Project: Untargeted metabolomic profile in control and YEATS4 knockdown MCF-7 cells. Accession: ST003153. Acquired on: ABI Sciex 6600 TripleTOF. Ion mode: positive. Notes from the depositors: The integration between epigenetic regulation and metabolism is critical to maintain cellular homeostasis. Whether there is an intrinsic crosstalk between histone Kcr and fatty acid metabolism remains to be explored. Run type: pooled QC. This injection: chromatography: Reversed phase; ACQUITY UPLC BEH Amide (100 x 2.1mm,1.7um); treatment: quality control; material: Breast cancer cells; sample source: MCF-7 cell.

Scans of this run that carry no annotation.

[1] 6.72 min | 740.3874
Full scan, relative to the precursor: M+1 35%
idx	Mass	I(rel)
1	718.3275	6.8
2	669.3410	6.8
3	578.3205	35.2
4	542.3042	6.8
5	489.2687	6.8
6	375.2384	100.0
7	366.1551	70.0
8	286.1876	23.0
9	204.0901	22.4
10	189.1321	13.7
11	187.1178	3.4
12	186.0907	3.4
13	168.0720	3.4
14	138.0579	10.3
15	126.0551	6.8
16	86.0962	6.8
17	82.9387	3.4
18	75.0605	3.4

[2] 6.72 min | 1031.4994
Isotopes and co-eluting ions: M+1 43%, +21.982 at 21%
idx	Mass	I(rel)
1	1031.4949	58.0
2	1013.5104	2.3
3	942.4466	3.1
4	740.3936	29.8
5	657.2665	29.2
6	651.3314	6.0
7	578.3239	100.0
8	489.2687	5.9
9	454.1788	3.1
10	390.1997	2.3
11	375.2384	26.4
12	366.1551	10.6
13	292.1237	4.2
14	204.0881	5.5
15	189.1321	3.9

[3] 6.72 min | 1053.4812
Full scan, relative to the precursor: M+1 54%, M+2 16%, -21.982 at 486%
idx	Mass	I(rel)
1	1053.4838	100.0
2	1031.5129	39.4
3	942.4811	5.2
4	762.3821	10.5
5	740.3859	24.3
6	657.2629	13.1
7	578.3239	64.0
8	489.2656	5.2
9	375.2384	13.1
10	366.1524	5.2
11	245.0917	2.6
12	204.0901	2.6
13	198.9986	2.6
14	189.1205	2.6
15	187.1178	2.6
16	178.9615	2.6
17	178.8242	2.6
18	64.9092	5.2

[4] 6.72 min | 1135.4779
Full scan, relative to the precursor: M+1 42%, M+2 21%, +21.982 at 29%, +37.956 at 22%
idx	Mass	I(rel)
1	1135.4847	55.0
2	1117.4666	50.5
3	1053.4929	100.0
4	1039.4677	24.9
5	844.3772	16.6
6	761.2494	16.6
7	724.0452	16.6
8	714.6334	16.6
9	682.3108	33.1
10	378.0668	8.3
11	375.2439	16.6
12	366.3353	8.3
13	348.0575	8.3
14	222.2745	8.3
15	220.7476	8.3
16	178.8881	8.3
17	173.9213	8.3
18	72.9124	8.3

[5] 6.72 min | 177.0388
idx	Mass	I(rel)
1	134.1021	25.0
2	114.0796	25.0
3	90.0394	12.5
4	87.0692	12.5
5	85.0406	79.8
6	84.0830	12.5
7	80.0500	12.5
8	74.0073	25.0
9	73.0169	12.5
10	71.0690	68.5
11	70.0678	100.0
12	69.0563	12.5
13	68.8812	12.5
14	59.9467	12.5
15	57.0363	12.5
16	55.0260	12.5
17	54.0370	12.5
18	42.0369	12.5

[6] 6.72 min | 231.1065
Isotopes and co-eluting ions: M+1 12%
idx	Mass	I(rel)
1	70.0667	100.0

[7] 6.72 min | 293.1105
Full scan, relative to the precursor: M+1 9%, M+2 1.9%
idx	Mass	I(rel)
1	160.0656	55.7
2	132.0690	100.0
3	114.0586	13.0
4	104.0721	2.6
5	102.0576	3.9
6	88.0410	8.7
7	86.0623	9.4
8	74.0618	5.3
9	60.0457	3.2

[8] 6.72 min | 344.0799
idx	Mass	I(rel)
1	264.1088	22.0
2	184.0774	46.3
3	174.9979	2.1
4	173.0846	2.1
5	166.0702	8.3
6	160.0673	58.2
7	152.0396	2.1
8	132.0706	100.0
9	125.0033	3.2
10	114.0571	8.2
11	104.1080	2.1
12	102.0562	4.2
13	98.9860	6.7
14	88.0410	11.1
15	86.1002	11.5
16	81.0363	22.0
17	74.0605	3.2
18	60.0501	2.1

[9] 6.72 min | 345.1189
idx	Mass	I(rel)
1	264.1042	3.5
2	247.0980	2.8
3	184.0793	5.3
4	173.0957	100.0
5	156.0672	18.9
6	155.0943	2.8
7	138.0579	2.8
8	136.0654	3.5
9	128.0717	2.8
10	127.0876	38.1
11	110.0613	3.5
12	84.0482	2.1
13	82.0694	2.1
14	81.0338	2.1
15	72.0450	2.1
16	70.0667	10.9
17	56.0503	2.8
18	44.0496	11.5

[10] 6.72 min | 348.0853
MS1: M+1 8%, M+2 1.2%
idx	Mass	I(rel)
1	136.0671	100.0
2	97.0312	5.0

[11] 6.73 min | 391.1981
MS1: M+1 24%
idx	Mass	I(rel)
1	136.0671	100.0
2	97.0298	3.5

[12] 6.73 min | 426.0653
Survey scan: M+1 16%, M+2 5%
idx	Mass	I(rel)
1	136.0654	100.0
2	97.0312	6.6

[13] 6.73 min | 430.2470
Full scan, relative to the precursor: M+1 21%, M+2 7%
idx	Mass	I(rel)
1	413.2158	2.3
2	370.0594	2.3
3	333.1935	5.2
4	315.1838	3.9
5	297.1631	18.1
6	279.1536	11.5
7	267.1620	5.2
8	244.1795	2.3
9	186.1310	75.9
10	169.0664	2.3
11	136.0638	42.3
12	130.0531	2.3
13	129.1044	100.0
14	116.0742	3.1
15	112.0429	2.3
16	102.0562	3.1
17	97.0298	4.9
18	84.0843	9.7

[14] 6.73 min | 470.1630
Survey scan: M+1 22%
idx	Mass	I(rel)
1	434.1403	17.1
2	416.1291	26.3
3	386.1213	59.1
4	269.0721	13.7
5	256.0901	41.5
6	247.0847	13.7
7	238.0779	51.7
8	226.0830	17.1
9	213.1325	13.7
10	208.0685	100.0
11	186.1310	30.5
12	179.0536	27.8
13	170.0289	13.7
14	162.0256	17.1
15	136.0654	53.7
16	130.0579	13.7
17	129.1076	35.6
18	97.0326	17.1

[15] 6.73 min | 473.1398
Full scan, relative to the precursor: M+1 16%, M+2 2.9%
idx	Mass	I(rel)
1	344.0810	100.0
2	264.1088	35.2
3	246.0387	11.1
4	184.0774	21.3

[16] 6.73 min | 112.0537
idx	Mass	I(rel)
1	109.1154	11.1
2	95.0247	100.0
3	94.0450	22.3
4	83.0514	11.1
5	82.0605	11.1
6	71.1010	11.1
7	70.0679	22.3
8	69.0482	22.3
9	68.0278	22.3
10	67.0300	33.4
11	58.8926	9.6
12	57.0395	9.6
13	56.0535	11.1
14	55.0479	9.6
15	52.0210	11.1
16	46.9433	9.6
17	42.0369	11.1
18	40.0216	11.1

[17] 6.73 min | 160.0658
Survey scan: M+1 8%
idx	Mass	I(rel)
1	114.0406	25.5
2	101.0662	17.0
3	100.0782	100.0
4	87.0272	25.5
5	86.0063	17.0
6	83.0540	17.0
7	81.0553	8.5
8	79.0573	17.0
9	71.0678	8.5
10	70.8985	8.5
11	70.0655	25.5
12	68.0510	8.5
13	65.0259	8.5
14	60.0653	8.5
15	58.9984	8.5
16	55.0573	17.0
17	52.9352	8.5
18	42.0342	8.5

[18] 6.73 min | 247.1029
idx	Mass	I(rel)
1	148.0665	8.6
2	138.0596	2.2
3	136.0655	100.0
4	132.0691	2.2
5	130.0563	3.3
6	129.1093	2.2
7	119.0424	3.3
8	114.0602	2.2
9	102.0548	2.2
10	101.0252	2.2
11	97.0811	2.2
12	86.0624	3.3
13	85.0316	3.3
14	84.0495	8.1
15	83.0399	2.2
16	68.0475	2.2
17	57.0342	2.2
18	56.0524	2.2

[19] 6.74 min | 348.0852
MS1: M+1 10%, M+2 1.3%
idx	Mass	I(rel)
1	136.0671	100.0
2	97.0312	6.0

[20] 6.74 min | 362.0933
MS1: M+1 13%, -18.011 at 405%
idx	Mass	I(rel)
1	136.0655	100.0
2	97.0312	5.8

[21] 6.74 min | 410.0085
idx	Mass	I(rel)
1	410.0054	100.0
2	322.0195	9.7
3	312.0307	24.3
4	307.1421	9.7
5	295.9821	9.7
6	294.0149	9.7
7	268.0105	9.7
8	225.9944	75.0
9	216.0002	9.7
10	197.9967	19.4
11	188.9216	9.7
12	168.1030	4.9
13	150.0844	4.9
14	145.0195	4.9
15	141.0563	4.9
16	139.0654	4.9
17	136.0622	14.6
18	134.9710	4.9

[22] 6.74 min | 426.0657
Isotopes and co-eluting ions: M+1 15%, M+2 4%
idx	Mass	I(rel)
1	136.0655	100.0
2	97.0326	10.4

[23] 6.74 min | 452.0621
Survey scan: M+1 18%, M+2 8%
idx	Mass	I(rel)
1	298.9878	3.1
2	204.1022	2.5
3	136.0655	100.0
4	126.0599	3.1
5	97.0326	4.6

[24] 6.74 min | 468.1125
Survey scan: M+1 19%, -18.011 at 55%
idx	Mass	I(rel)
1	370.0677	21.6
2	348.0865	22.8
3	250.1028	5.0
4	235.0087	8.2
5	158.0486	10.1
6	136.0655	100.0
7	120.9699	6.9
8	119.0102	3.0
9	97.0312	5.0

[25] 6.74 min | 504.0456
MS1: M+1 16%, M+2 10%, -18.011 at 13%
idx	Mass	I(rel)
1	504.0389	10.6
2	494.6960	10.6
3	486.2427	10.6
4	447.1768	10.6
5	386.0496	10.6
6	370.0704	10.6
7	348.0865	15.9
8	301.1691	21.2
9	284.1420	10.6
10	214.0445	10.6
11	175.0129	15.9
12	169.1048	10.6
13	164.1434	5.3
14	161.0754	5.3
15	136.0655	100.0
16	129.1093	10.6
17	113.8846	10.6
18	97.0326	43.6

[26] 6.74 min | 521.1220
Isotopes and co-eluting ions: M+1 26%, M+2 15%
idx	Mass	I(rel)
1	446.0868	18.3
2	418.0983	25.7
3	400.0695	18.3
4	343.0626	18.3
5	315.0592	11.0
6	277.0561	100.0
7	259.0448	18.3
8	245.0654	93.9
9	243.0521	79.0
10	202.0195	25.1
11	184.0184	11.0
12	178.0265	11.0
13	177.0396	21.0
14	170.0327	18.3
15	158.0292	11.0
16	140.0183	14.6
17	136.0655	11.0
18	74.0098	11.0

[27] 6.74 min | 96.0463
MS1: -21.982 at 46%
idx	Mass	I(rel)
1	96.0481	100.0
2	94.0246	33.3
3	89.1150	66.7
4	78.0372	33.3
5	77.0299	33.3
6	72.9653	33.3
7	61.0430	28.6
8	60.0534	28.6
9	57.0066	28.6
10	56.0177	28.6
11	55.0312	28.6
12	52.0210	28.6
13	47.9588	28.6
14	46.9924	28.6
15	43.9937	28.6
16	42.0342	28.6
17	41.0388	66.7
18	40.9335	28.6

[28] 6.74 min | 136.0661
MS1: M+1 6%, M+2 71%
idx	Mass	I(rel)
1	136.0671	40.0
2	119.0394	100.0
3	109.0523	7.6
4	94.0423	10.5
5	92.0266	19.3
6	82.0414	2.6
7	67.0311	8.9
8	65.0157	3.3

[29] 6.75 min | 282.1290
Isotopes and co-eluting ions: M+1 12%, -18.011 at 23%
idx	Mass	I(rel)
1	246.1005	9.4
2	202.0794	9.4
3	144.0699	9.4
4	120.0689	82.8
5	119.0363	11.7
6	116.0757	7.0
7	110.0599	7.0
8	102.0576	58.6
9	98.0639	9.4
10	92.0279	7.0
11	91.0424	9.4
12	85.0316	50.3
13	84.0483	23.8
14	74.0630	100.0
15	69.0365	19.6
16	61.0299	9.4
17	57.0342	9.4
18	56.0514	20.4

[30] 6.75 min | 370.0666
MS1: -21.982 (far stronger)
idx	Mass	I(rel)
1	370.0623	6.1
2	290.0929	6.1
3	272.0913	9.1
4	256.0227	6.1
5	250.1028	24.8
6	238.0021	6.1
7	235.0023	20.2
8	226.1043	6.1
9	216.9927	6.1
10	158.0486	100.0
11	136.0688	26.1
12	127.0417	6.1
13	120.9715	47.4
14	120.0689	9.1
15	119.0148	59.9
16	102.0576	6.1
17	97.0285	12.1
18	74.0630	9.1

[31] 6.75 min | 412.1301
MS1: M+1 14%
idx	Mass	I(rel)
1	412.1311	14.1
2	394.1184	5.2
3	291.0751	6.2
4	258.1183	20.6
5	234.1091	12.4
6	227.9953	7.9
7	216.0952	25.2
8	184.0813	19.7
9	179.0555	5.2
10	170.0308	5.2
11	162.0221	4.2
12	142.0327	8.3
13	130.0531	11.5
14	114.0572	4.2
15	104.1109	100.0
16	86.0989	5.2
17	84.0470	4.2
18	76.0242	7.7

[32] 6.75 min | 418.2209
idx	Mass	I(rel)
1	418.2190	100.0
2	412.1311	13.9
3	400.2354	13.9
4	370.1894	13.9
5	365.1717	13.9
6	272.1516	13.9
7	255.1195	27.7
8	216.0973	13.9
9	198.0798	13.9
10	184.0832	13.9
11	175.1244	48.9
12	158.0946	13.9
13	140.0815	13.9
14	130.0547	13.9
15	119.8996	6.9
16	112.0905	13.9
17	104.1094	64.8
18	70.0667	6.9

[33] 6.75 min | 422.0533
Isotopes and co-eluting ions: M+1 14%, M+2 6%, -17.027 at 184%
idx	Mass	I(rel)
1	227.0774	2.1
2	113.0358	2.4
3	97.0312	100.0

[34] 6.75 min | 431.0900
idx	Mass	I(rel)
1	308.0713	2.4
2	298.1743	3.0
3	204.0500	19.0
4	187.1313	5.2
5	186.1310	5.9
6	136.0229	14.1
7	130.1108	5.4
8	129.1061	8.3
9	112.0548	100.0
10	97.0312	19.9
11	81.0351	12.8

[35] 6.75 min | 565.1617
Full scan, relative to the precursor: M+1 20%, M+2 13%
idx	Mass	I(rel)
1	565.1616	32.8
2	548.1456	4.8
3	490.1273	75.4
4	436.1163	100.0
5	361.0769	36.5
6	333.0782	13.7
7	290.0402	5.1
8	286.0427	10.4
9	265.0393	3.8
10	260.0818	18.1
11	258.0618	27.0
12	235.0303	7.9
13	231.0485	14.6
14	226.0937	7.1
15	211.0266	18.8
16	209.0631	4.0
17	177.0396	16.2
18	130.0515	5.1

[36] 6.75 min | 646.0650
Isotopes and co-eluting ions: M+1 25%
idx	Mass	I(rel)
1	646.0699	11.8
2	534.0364	6.7
3	460.9881	7.3
4	442.9814	100.0
5	427.0104	88.2
6	419.9913	5.4
7	399.9599	4.0
8	345.0098	4.0
9	328.9514	2.7
10	312.9300	6.7
11	304.0024	2.7
12	296.9597	2.7
13	265.0302	2.7
14	249.0659	2.7
15	216.9058	2.7
16	204.0962	2.7
17	200.9403	4.0
18	168.0666	2.7

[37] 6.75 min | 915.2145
idx	Mass	I(rel)
1	915.2156	2.3
2	712.1450	4.6
3	646.0699	3.4
4	608.1185	2.3
5	511.1726	2.3
6	442.9785	6.4
7	308.1034	100.0
8	307.0904	2.3
9	204.0922	5.7
10	179.0631	2.3

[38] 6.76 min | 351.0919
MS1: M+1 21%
idx	Mass	I(rel)
1	241.0929	13.7
2	179.0536	13.7
3	162.0310	31.1
4	138.0711	18.3
5	137.0656	100.0
6	136.0654	86.8
7	130.0547	36.7
8	128.0733	9.1
9	122.0264	9.1
10	119.0347	55.3
11	116.0197	13.7
12	101.0746	9.1
13	98.0319	13.7
14	97.0312	9.1
15	85.0303	9.1
16	84.0456	37.5
17	76.0254	26.8
18	58.9951	9.1

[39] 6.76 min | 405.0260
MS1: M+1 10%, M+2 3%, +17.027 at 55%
idx	Mass	I(rel)
1	113.0418	2.8
2	97.0298	100.0
3	69.0365	2.1

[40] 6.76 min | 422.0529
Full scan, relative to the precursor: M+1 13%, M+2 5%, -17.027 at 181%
idx	Mass	I(rel)
1	227.0731	2.4
2	97.0312	100.0

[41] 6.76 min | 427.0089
idx	Mass	I(rel)
1	386.0329	6.3
2	347.0383	17.2
3	329.0277	6.3
4	296.9620	4.1
5	271.9938	4.1
6	249.0525	11.3
7	235.0130	4.1
8	227.0773	5.1
9	216.9947	7.4
10	209.0671	4.1
11	200.9382	28.4
12	177.0003	4.1
13	137.0705	23.8
14	136.0654	47.7
15	120.9684	3.1
16	119.0148	4.1
17	98.0333	3.1
18	97.0326	100.0

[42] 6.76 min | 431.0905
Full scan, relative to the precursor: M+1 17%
idx	Mass	I(rel)
1	347.0488	2.5
2	308.0712	2.5
3	302.1918	2.5
4	298.1766	3.7
5	292.0901	2.5
6	280.1595	2.5
7	204.0520	21.3
8	194.1045	4.9
9	192.0832	3.7
10	187.1332	4.9
11	186.1290	6.1
12	137.0689	3.7
13	136.0212	14.9
14	130.1092	7.3
15	129.1076	14.1
16	124.0811	4.9
17	112.0533	100.0
18	81.0338	17.0

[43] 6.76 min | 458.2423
idx	Mass	I(rel)
1	458.2462	29.5
2	441.2172	8.5
3	361.1783	8.5
4	343.1796	8.5
5	325.1719	17.1
6	283.1501	8.5
7	244.1422	21.3
8	226.1232	48.9
9	215.0716	8.5
10	136.0146	8.5
11	129.1092	100.0
12	116.0711	4.3
13	112.0548	24.2
14	97.0104	4.3
15	88.1227	4.3
16	84.0946	4.3
17	70.0643	4.3
18	53.0232	4.3

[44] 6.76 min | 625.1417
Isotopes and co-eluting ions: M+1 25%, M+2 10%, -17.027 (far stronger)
idx	Mass	I(rel)
1	405.0263	9.0
2	204.0941	100.0
3	186.0830	19.7
4	168.0701	8.8
5	138.0595	11.7
6	97.0312	5.6

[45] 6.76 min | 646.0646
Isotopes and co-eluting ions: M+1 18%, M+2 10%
idx	Mass	I(rel)
1	646.0661	16.0
2	534.0330	3.7
3	460.9849	6.2
4	442.9754	87.4
5	420.0055	3.0
6	405.0291	18.8
7	399.9738	3.7
8	330.9373	2.2
9	328.9360	2.2
10	312.9448	3.0
11	307.0435	5.5
12	204.0941	100.0
13	186.0811	25.7
14	168.0738	6.7
15	144.0716	3.0
16	138.0612	10.4
17	126.0583	3.0
18	97.0298	6.7

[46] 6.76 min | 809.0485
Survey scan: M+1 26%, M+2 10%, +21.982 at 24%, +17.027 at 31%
idx	Mass	I(rel)
1	809.0543	16.9
2	711.0650	2.5
3	501.0489	5.0
4	485.0038	15.3
5	442.9872	9.1
6	405.0291	100.0
7	307.0459	7.8
8	292.9939	7.7
9	274.9873	10.0
10	97.0312	32.6

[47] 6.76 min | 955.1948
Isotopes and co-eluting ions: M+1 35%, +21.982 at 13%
idx	Mass	I(rel)
1	752.0989	3.0
2	551.1733	2.5
3	348.0864	100.0

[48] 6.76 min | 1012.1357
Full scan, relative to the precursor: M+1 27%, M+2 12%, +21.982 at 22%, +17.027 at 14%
idx	Mass	I(rel)
1	1012.1239	2.1
2	809.0504	78.1
3	608.1148	23.0
4	484.9883	2.3
5	405.0235	4.4
6	348.0890	19.1
7	204.0941	100.0
8	186.0830	4.6
9	138.0612	2.8

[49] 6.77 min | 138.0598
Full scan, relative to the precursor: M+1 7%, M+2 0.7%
idx	Mass	I(rel)
1	96.0480	100.0
2	82.0669	5.9
3	78.0359	7.0
4	69.0365	15.8
5	68.0533	20.2
6	67.0438	5.2
7	55.0583	2.0
8	43.0194	9.2
9	42.0360	9.3
10	41.0406	12.6

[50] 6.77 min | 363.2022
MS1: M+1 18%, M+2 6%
idx	Mass	I(rel)
1	345.2003	6.4
2	268.1346	25.1
3	234.1520	44.3
4	216.1406	18.3
5	199.1136	8.5
6	198.1292	6.4
7	171.1210	8.5
8	157.1030	6.4
9	147.1188	58.3
10	136.0687	6.4
11	130.0900	68.2
12	129.1060	70.6
13	128.0749	6.4
14	102.0604	8.5
15	101.1086	14.0
16	96.0480	26.0
17	84.0817	100.0
18	60.0457	34.4

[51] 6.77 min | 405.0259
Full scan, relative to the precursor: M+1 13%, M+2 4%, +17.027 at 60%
idx	Mass	I(rel)
1	227.0752	2.1
2	113.0358	5.1
3	97.0312	100.0
4	69.0376	2.1

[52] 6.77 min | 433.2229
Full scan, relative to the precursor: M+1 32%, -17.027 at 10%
idx	Mass	I(rel)
1	433.2184	100.0
2	415.2180	7.8
3	287.1465	17.1
4	270.1128	7.8
5	269.1412	10.4
6	241.0842	10.4
7	226.1211	5.2
8	199.0759	7.8
9	175.1262	42.2
10	158.0945	5.2
11	154.0703	5.2
12	130.0563	5.2
13	116.0742	10.4
14	113.0388	5.2
15	112.0890	7.8
16	102.0590	7.8
17	97.0326	40.1
18	70.0726	5.2

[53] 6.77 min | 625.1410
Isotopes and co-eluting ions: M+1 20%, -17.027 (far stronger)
idx	Mass	I(rel)
1	405.0263	7.8
2	204.0941	100.0
3	186.0830	16.7
4	168.0720	8.2
5	138.0595	7.6
6	97.0312	5.2

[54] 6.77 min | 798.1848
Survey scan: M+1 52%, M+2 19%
idx	Mass	I(rel)
1	405.0320	8.6
2	204.0941	100.0
3	186.0849	21.0
4	168.0738	6.6
5	138.0612	6.6
6	97.0326	3.7

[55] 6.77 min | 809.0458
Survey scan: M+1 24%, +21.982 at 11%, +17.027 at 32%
idx	Mass	I(rel)
1	809.0504	16.2
2	711.0650	2.7
3	501.0489	6.4
4	484.9945	23.1
5	405.0291	100.0
6	325.0554	2.0
7	307.0435	7.6
8	292.9963	9.5
9	274.9803	8.5
10	227.0773	4.0
11	97.0312	30.7

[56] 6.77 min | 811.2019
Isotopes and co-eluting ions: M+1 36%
idx	Mass	I(rel)
1	407.1787	5.4
2	405.0320	11.0
3	204.0941	100.0
4	186.0830	7.9
5	168.0738	4.2
6	138.0595	5.0
7	97.0326	2.9

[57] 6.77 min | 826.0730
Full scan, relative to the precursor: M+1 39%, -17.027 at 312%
idx	Mass	I(rel)
1	809.0424	94.8
2	501.0615	3.1
3	485.0038	23.5
4	405.0263	100.0
5	307.0435	6.2
6	292.9939	4.2
7	274.9803	2.5
8	204.0941	6.4
9	97.0326	12.1

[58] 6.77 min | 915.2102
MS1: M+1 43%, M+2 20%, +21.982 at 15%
idx	Mass	I(rel)
1	915.2238	3.6
2	809.0623	40.0
3	712.1185	7.2
4	711.0575	3.6
5	608.1113	2.4
6	511.1978	4.8
7	501.0678	3.6
8	484.9945	15.8
9	405.0263	38.5
10	308.1033	100.0
11	307.0459	2.4
12	306.1502	2.4
13	292.9963	2.4
14	245.0675	2.4
15	233.0629	2.4
16	204.1021	4.8
17	179.0517	3.6
18	97.0284	3.6

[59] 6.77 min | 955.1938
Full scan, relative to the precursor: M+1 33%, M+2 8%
idx	Mass	I(rel)
1	752.1144	2.8
2	551.1733	2.4
3	348.0864	100.0

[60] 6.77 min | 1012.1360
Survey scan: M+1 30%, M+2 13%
idx	Mass	I(rel)
1	809.0463	93.0
2	608.1182	24.5
3	405.0263	3.8
4	348.0890	9.1
5	204.0941	100.0
6	186.0830	3.6
7	138.0595	3.2

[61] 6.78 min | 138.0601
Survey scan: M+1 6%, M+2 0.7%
idx	Mass	I(rel)
1	96.0480	100.0
2	82.0681	6.7
3	80.0512	3.0
4	78.0384	7.0
5	69.0352	19.1
6	68.0521	20.7
7	67.0449	6.2
8	55.0208	2.9
9	43.0194	4.8
10	42.0360	15.1
11	41.0397	16.7

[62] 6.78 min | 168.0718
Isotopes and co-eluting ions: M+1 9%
idx	Mass	I(rel)
1	138.0595	13.3
2	126.0582	2.6
3	98.0625	3.2
4	96.0480	100.0
5	82.0681	3.2
6	81.0350	4.2
7	80.0525	2.6
8	69.0364	8.2
9	68.0532	10.8
10	53.0405	6.0
11	43.0185	5.8
12	42.0342	2.6
13	41.0406	2.6

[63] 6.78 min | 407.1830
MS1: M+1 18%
idx	Mass	I(rel)
1	204.0940	29.4
2	186.0848	23.7
3	168.0701	29.3
4	144.0698	19.2
5	138.0595	100.0
6	127.0415	3.1
7	126.0582	54.2
8	109.0301	2.0
9	98.0611	4.6
10	96.0452	5.8
11	84.0469	11.1

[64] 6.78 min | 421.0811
idx	Mass	I(rel)
1	209.0629	6.2
2	204.0960	47.7
3	186.0848	15.5
4	168.0737	34.6
5	144.0698	40.8
6	138.0611	100.0
7	137.0639	3.1
8	131.0245	3.1
9	127.0431	6.2
10	126.0550	46.6
11	125.0409	6.2
12	114.0480	3.1
13	109.0243	3.1
14	98.0611	6.2
15	97.0325	25.9
16	96.0494	6.2
17	84.0469	6.2
18	57.0713	3.1

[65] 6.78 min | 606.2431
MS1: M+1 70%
idx	Mass	I(rel)
1	600.7240	50.0
2	599.8288	50.0
3	562.2448	50.0
4	472.6535	50.0
5	416.2895	42.8
6	412.8757	42.8
7	407.8480	50.0
8	403.1870	50.0
9	345.8453	42.8
10	344.7120	42.8
11	282.8521	50.0
12	222.8971	50.0
13	202.0792	100.0
14	194.9982	50.0
15	126.0566	50.0
16	120.9899	50.0
17	97.0325	50.0
18	89.9727	50.0

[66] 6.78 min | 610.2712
idx	Mass	I(rel)
1	355.0877	2.9
2	206.0986	32.9
3	205.0971	23.6
4	204.0940	100.0
5	188.0878	7.3
6	187.0850	7.2
7	186.0829	32.2
8	170.0765	3.3
9	169.0718	6.3
10	168.0719	19.0
11	144.0698	5.8
12	140.0697	2.7
13	139.0620	4.0
14	138.0611	17.1
15	126.0598	2.8
16	97.0325	4.5

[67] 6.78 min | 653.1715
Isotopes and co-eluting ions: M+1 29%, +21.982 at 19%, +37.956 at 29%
idx	Mass	I(rel)
1	450.0876	12.9
2	407.0254	8.6
3	405.0176	17.2
4	206.1006	21.5
5	205.0951	31.2
6	204.0940	100.0
7	198.0341	8.6
8	188.0917	8.6
9	187.0908	12.9
10	186.0772	21.5
11	168.0755	12.9
12	146.0757	4.3
13	144.0647	4.3
14	139.0620	4.3
15	138.0595	17.2
16	126.0629	4.3
17	109.0316	4.3
18	97.0284	4.3

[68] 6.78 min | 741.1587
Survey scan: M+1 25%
idx	Mass	I(rel)
1	405.0289	9.8
2	204.0960	100.0
3	186.0810	13.9
4	168.0682	7.9
5	144.0715	3.9
6	138.0595	9.8
7	126.0598	3.9

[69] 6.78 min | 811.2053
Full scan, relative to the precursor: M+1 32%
idx	Mass	I(rel)
1	608.1144	2.5
2	407.1785	9.6
3	407.0339	2.0
4	405.0318	4.4
5	204.0940	100.0
6	186.0829	10.5
7	168.0701	4.2
8	138.0562	5.3
9	97.0312	2.4

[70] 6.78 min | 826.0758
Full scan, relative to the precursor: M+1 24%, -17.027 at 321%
idx	Mass	I(rel)
1	809.0459	100.0
2	711.0646	4.8
3	697.0140	2.3
4	501.0581	4.3
5	484.9911	21.5
6	405.0261	81.9
7	307.0457	3.3
8	292.9913	5.9
9	274.9848	2.7
10	204.0940	8.3
11	97.0325	9.4

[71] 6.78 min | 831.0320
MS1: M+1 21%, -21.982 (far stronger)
idx	Mass	I(rel)
1	831.0311	13.4
2	809.0539	18.3
3	506.9771	4.0
4	501.0329	2.2
5	484.9911	6.2
6	427.0071	100.0
7	405.0346	14.1
8	97.0284	2.2

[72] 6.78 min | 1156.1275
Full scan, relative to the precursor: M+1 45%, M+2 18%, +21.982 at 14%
idx	Mass	I(rel)
1	1156.1348	15.3
2	917.1631	3.8
3	830.9744	3.8
4	799.1865	3.8
5	754.3781	3.8
6	752.1063	43.4
7	749.7686	3.8
8	737.5050	3.8
9	628.0115	3.8
10	568.2256	3.8
11	427.0216	11.5
12	348.0835	100.0
13	321.9259	3.8
14	297.7980	3.8
15	248.1417	3.8
16	197.1393	3.8
17	136.0637	3.8
18	42.9116	3.8

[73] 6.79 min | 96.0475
idx	Mass	I(rel)
1	96.0480	100.0
2	78.0371	25.0
3	68.0498	75.0
4	67.0196	25.0
5	65.0972	21.4
6	63.0521	21.4
7	60.9793	21.4
8	59.0609	21.4
9	54.9478	21.4
10	54.0122	21.4
11	53.0416	21.4
12	51.0273	50.0
13	50.0174	25.0
14	46.9904	21.4
15	44.0188	25.0
16	42.9558	21.4
17	42.0360	100.0
18	41.0406	100.0

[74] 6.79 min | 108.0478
idx	Mass	I(rel)
1	108.0448	25.0
2	96.0480	25.0
3	81.0477	75.0
4	80.0487	75.0
5	78.0371	75.0
6	67.9756	21.4
7	64.9601	21.4
8	62.9439	21.4
9	60.0762	21.4
10	59.8944	21.4
11	58.9422	21.4
12	58.0897	21.4
13	54.0349	21.4
14	53.0416	100.0
15	51.0153	25.0
16	49.9220	21.4
17	46.9664	21.4
18	41.0289	21.4
